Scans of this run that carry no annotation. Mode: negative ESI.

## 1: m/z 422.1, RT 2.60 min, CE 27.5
LARGE, > 33 % | 378.0 405.0
SMALL, ≤ 8 % | 334.1

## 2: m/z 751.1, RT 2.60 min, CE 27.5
LARGE, > 33 % | 504.1 720.0 733.0 733.9 741.9
MEDIUM, 8–33 % | 377.3 474.1 505.3 676.4 711.3 726.8 727.5 728.8 729.7 736.5 742.9
SMALL, ≤ 8 % | 407.1 594.8 685.4 720.8 721.8 735.5

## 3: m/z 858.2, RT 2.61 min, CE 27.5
LARGE, > 33 % | 827.1 840.2
MEDIUM, 8–33 % | 748.1 818.7 828.0 836.2 841.0 849.0
SMALL, ≤ 8 % | 749.0 757.1 817.9 837.1

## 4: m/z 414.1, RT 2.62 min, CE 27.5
LARGE, > 33 % | 341.1 397.1
MEDIUM, 8–33 % | 190.1 353.2 396.3
SMALL, ≤ 8 % | 334.1 342.2 398.2

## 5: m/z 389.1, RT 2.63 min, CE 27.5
LARGE, > 33 % | 263.0 307.1
MEDIUM, 8–33 % | 289.2 308.1
SMALL, ≤ 8 % | 245.1 248.1 264.1 309.0

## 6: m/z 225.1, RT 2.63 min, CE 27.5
LARGE, > 33 % | 83.0 207.1
MEDIUM, 8–33 % | 81.1 143.0 208.1 209.2
SMALL, ≤ 8 % | 125.1 192.1

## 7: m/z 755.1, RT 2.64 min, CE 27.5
LARGE, > 33 % | 733.0
MEDIUM, 8–33 % | 711.1 718.2 733.9 740.0
SMALL, ≤ 8 % | 715.5

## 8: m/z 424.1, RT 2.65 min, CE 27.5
LARGE, > 33 % | 405.9 407.0
MEDIUM, 8–33 % | 379.0
SMALL, ≤ 8 % | 380.1

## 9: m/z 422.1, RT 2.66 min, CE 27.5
LARGE, > 33 % | 378.1 405.0
SMALL, ≤ 8 % | 334.2

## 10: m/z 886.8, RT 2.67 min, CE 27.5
LARGE, > 33 % | 855.7 868.7
MEDIUM, 8–33 % | 846.6 856.5 859.7 864.7 869.6 877.6
SMALL, ≤ 8 % | 865.5

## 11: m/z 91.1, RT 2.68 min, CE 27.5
LARGE, > 33 % | 90.9
MEDIUM, 8–33 % | 70.9
SMALL, ≤ 8 % | 58.9 88.9

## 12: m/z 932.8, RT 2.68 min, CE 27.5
LARGE, > 33 % | 901.7 914.7
MEDIUM, 8–33 % | 902.6 910.8 911.6 915.6 923.6
SMALL, ≤ 8 % | 680.4 740.9 879.8 892.7

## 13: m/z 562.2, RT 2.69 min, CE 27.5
LARGE, > 33 % | 383.2 400.2 472.2
MEDIUM, 8–33 % | 544.1
SMALL, ≤ 8 % | 192.1 399.4 470.1 471.6 514.2

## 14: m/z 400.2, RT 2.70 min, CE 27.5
LARGE, > 33 % | 192.0 383.0
MEDIUM, 8–33 % | 190.0 207.0

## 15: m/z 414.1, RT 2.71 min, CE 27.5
LARGE, > 33 % | 338.1 355.0
MEDIUM, 8–33 % | 397.0
SMALL, ≤ 8 % | 396.1

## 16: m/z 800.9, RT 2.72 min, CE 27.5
LARGE, > 33 % | 400.2
MEDIUM, 8–33 % | 383.1

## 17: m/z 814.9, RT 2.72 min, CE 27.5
LARGE, > 33 % | 338.1 400.1 414.1
MEDIUM, 8–33 % | 355.1 383.2
SMALL, ≤ 8 % | 294.1

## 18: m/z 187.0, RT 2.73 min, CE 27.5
LARGE, > 33 % | 106.9 186.9
MEDIUM, 8–33 % | 79.9 80.9
SMALL, ≤ 8 % | 108.1

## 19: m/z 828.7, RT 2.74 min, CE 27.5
LARGE, > 33 % | 414.1 810.3 811.2
MEDIUM, 8–33 % | 338.1 355.2 674.0 707.5 715.9 716.6 717.6 718.7 747.6 768.4 780.1 782.8 783.6 789.0 797.7 805.3 806.6 809.3 812.2

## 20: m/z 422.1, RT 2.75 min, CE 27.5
LARGE, > 33 % | 405.1
MEDIUM, 8–33 % | 406.2

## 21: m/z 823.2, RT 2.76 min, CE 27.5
LARGE, > 33 % | 400.1 422.2 806.2
MEDIUM, 8–33 % | 405.2 789.3
SMALL, ≤ 8 % | 383.1

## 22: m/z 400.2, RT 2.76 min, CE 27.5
LARGE, > 33 % | 192.0 207.0 383.1
MEDIUM, 8–33 % | 190.1

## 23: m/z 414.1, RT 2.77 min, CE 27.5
LARGE, > 33 % | 338.1 355.0
MEDIUM, 8–33 % | 396.1 397.0
SMALL, ≤ 8 % | 356.0

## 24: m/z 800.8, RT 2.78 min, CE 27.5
LARGE, > 33 % | 400.2 783.2
MEDIUM, 8–33 % | 287.1 371.2 377.1 382.9 422.1 631.4 670.6 682.6 690.8 691.9 698.1 699.2 710.2 728.2 755.3 757.4 778.1 781.6 782.4 784.2

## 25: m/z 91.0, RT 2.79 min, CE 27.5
LARGE, > 33 % | 91.1
MEDIUM, 8–33 % | 70.9
SMALL, ≤ 8 % | 58.9 89.0

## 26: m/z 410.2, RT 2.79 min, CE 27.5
LARGE, > 33 % | 263.2 281.2 392.2
MEDIUM, 8–33 % | 128.1 219.2 282.2 366.2 393.3
SMALL, ≤ 8 % | 264.2

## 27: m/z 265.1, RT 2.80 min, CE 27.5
LARGE, > 33 % | 193.0 194.0 223.1 237.2
MEDIUM, 8–33 % | 152.1 160.0 172.0 173.1 178.0 179.0 191.0 205.9 220.9 231.1 235.1 238.1 250.0
SMALL, ≤ 8 % | 180.0 189.1 207.2 224.1 246.9

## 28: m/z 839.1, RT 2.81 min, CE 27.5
LARGE, > 33 % | 821.0
MEDIUM, 8–33 % | 737.1 738.0 822.0 829.9
SMALL, ≤ 8 % | 680.1 785.9 786.6

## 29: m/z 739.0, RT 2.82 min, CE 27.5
LARGE, > 33 % | 708.1 720.8 721.5 729.9
MEDIUM, 8–33 % | 698.9 699.6 708.9 710.3 717.2
SMALL, ≤ 8 % | 646.1 665.6

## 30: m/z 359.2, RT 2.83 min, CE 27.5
LARGE, > 33 % | 207.0 342.1
MEDIUM, 8–33 % | 151.1 190.0
SMALL, ≤ 8 % | 343.1

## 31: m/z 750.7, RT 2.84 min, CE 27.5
LARGE, > 33 % | 719.1 728.1 729.1 741.0
MEDIUM, 8–33 % | 635.3 666.4 710.3 720.0
SMALL, ≤ 8 % | 656.9 658.0 731.5 732.4 733.3

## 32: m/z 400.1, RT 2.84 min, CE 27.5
LARGE, > 33 % | 192.0 383.0
MEDIUM, 8–33 % | 190.0 207.0

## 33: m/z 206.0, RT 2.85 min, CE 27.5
LARGE, > 33 % | 162.1
MEDIUM, 8–33 % | 160.9

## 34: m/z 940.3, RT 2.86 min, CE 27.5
LARGE, > 33 % | 908.7 909.7 921.4 922.3 930.3
MEDIUM, 8–33 % | 748.2 899.6 917.8 918.6 931.0
SMALL, ≤ 8 % | 757.4 838.6 886.8 915.6 916.9 923.4

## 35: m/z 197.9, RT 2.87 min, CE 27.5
LARGE, > 33 % | 180.9

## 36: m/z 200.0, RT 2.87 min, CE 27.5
LARGE, > 33 % | 183.1
MEDIUM, 8–33 % | 182.0

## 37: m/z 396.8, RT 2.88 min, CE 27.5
LARGE, > 33 % | 198.2

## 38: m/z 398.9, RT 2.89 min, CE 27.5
LARGE, > 33 % | 198.1 199.0 200.0

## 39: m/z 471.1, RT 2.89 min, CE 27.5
LARGE, > 33 % | 453.1 454.1
SMALL, ≤ 8 % | 398.2 410.1 436.2

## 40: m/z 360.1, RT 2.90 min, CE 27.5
LARGE, > 33 % | 270.0 312.1
MEDIUM, 8–33 % | 198.0
SMALL, ≤ 8 % | 300.1 342.0

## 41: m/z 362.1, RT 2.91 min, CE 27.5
LARGE, > 33 % | 271.0 272.0 314.1
MEDIUM, 8–33 % | 200.0 270.0 313.0
SMALL, ≤ 8 % | 198.0 199.1 302.0 312.2

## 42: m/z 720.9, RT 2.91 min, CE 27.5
LARGE, > 33 % | 360.1
MEDIUM, 8–33 % | 269.9 312.2

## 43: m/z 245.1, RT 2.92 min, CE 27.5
LARGE, > 33 % | 201.2

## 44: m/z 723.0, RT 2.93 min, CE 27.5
LARGE, > 33 % | 360.0 361.1
MEDIUM, 8–33 % | 270.0 271.0 312.0
SMALL, ≤ 8 % | 313.0 362.1

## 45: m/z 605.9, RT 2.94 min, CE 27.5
LARGE, > 33 % | 360.1
MEDIUM, 8–33 % | 198.0 270.0
SMALL, ≤ 8 % | 312.0

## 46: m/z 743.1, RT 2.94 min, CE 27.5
LARGE, > 33 % | 581.0 653.0
MEDIUM, 8–33 % | 563.1
SMALL, ≤ 8 % | 270.0 360.1 491.1 582.1 654.1

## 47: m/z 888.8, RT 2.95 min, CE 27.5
LARGE, > 33 % | 737.1 786.1 870.6 871.5
MEDIUM, 8–33 % | 738.0 777.6 786.9 879.4
SMALL, ≤ 8 % | 746.1 776.9

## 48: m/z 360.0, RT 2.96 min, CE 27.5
LARGE, > 33 % | 270.0 312.0
MEDIUM, 8–33 % | 198.0
SMALL, ≤ 8 % | 300.0 324.2 342.0

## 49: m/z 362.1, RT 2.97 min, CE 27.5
LARGE, > 33 % | 271.0 272.0 314.1
MEDIUM, 8–33 % | 200.1 270.0 313.0 326.0
SMALL, ≤ 8 % | 198.0 199.0 302.1 343.0 344.0

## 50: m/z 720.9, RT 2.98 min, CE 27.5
LARGE, > 33 % | 360.0
MEDIUM, 8–33 % | 270.1
SMALL, ≤ 8 % | 312.1 709.8

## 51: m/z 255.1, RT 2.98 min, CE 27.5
LARGE, > 33 % | 240.0
MEDIUM, 8–33 % | 212.0 241.2 255.1
SMALL, ≤ 8 % | 213.1

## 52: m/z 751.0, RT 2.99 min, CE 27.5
LARGE, > 33 % | 255.1 375.1

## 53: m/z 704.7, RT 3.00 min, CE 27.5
LARGE, > 33 % | 594.0

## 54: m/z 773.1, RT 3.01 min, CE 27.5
LARGE, > 33 % | 653.2
MEDIUM, 8–33 % | 397.2 457.2 533.1 753.3
SMALL, ≤ 8 % | 535.3 543.3 655.4

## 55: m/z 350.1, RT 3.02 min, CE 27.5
LARGE, > 33 % | 306.1

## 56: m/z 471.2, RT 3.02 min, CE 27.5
LARGE, > 33 % | 309.1
SMALL, ≤ 8 % | 233.0 277.2 310.1 427.4 452.0 453.1 454.1

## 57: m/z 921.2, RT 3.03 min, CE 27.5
LARGE, > 33 % | 809.6 890.1
MEDIUM, 8–33 % | 810.5 890.9 897.1 899.1 903.5 904.2 912.0
SMALL, ≤ 8 % | 787.5 891.5

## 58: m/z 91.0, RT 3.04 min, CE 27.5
LARGE, > 33 % | 91.0
SMALL, ≤ 8 % | 59.0 70.9 88.9

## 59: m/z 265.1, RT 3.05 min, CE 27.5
LARGE, > 33 % | 193.9
MEDIUM, 8–33 % | 195.0 206.0
SMALL, ≤ 8 % | 223.0

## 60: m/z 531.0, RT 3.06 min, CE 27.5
LARGE, > 33 % | 265.0

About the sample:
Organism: Rattus norvegicus
MS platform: Thermo Q Exactive Orbitrap
Preparation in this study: Brain hemisphere flash frozen in liquid nitrogen; reversed phase ACE Excel 2 C18-PFP column (100 x 2.1 mm, 2 um); Thermo Q Exactive Orbitrap, positive and negative modes.
Sample: material: brain tissue; method: negative mode, reversed phase C18-PFP; chromatography: Reversed phase; ACE Excel 2 C18-PFP (100 x 2.1mm, 2um)
Project: Cocaine administration and withdrawal
Accession: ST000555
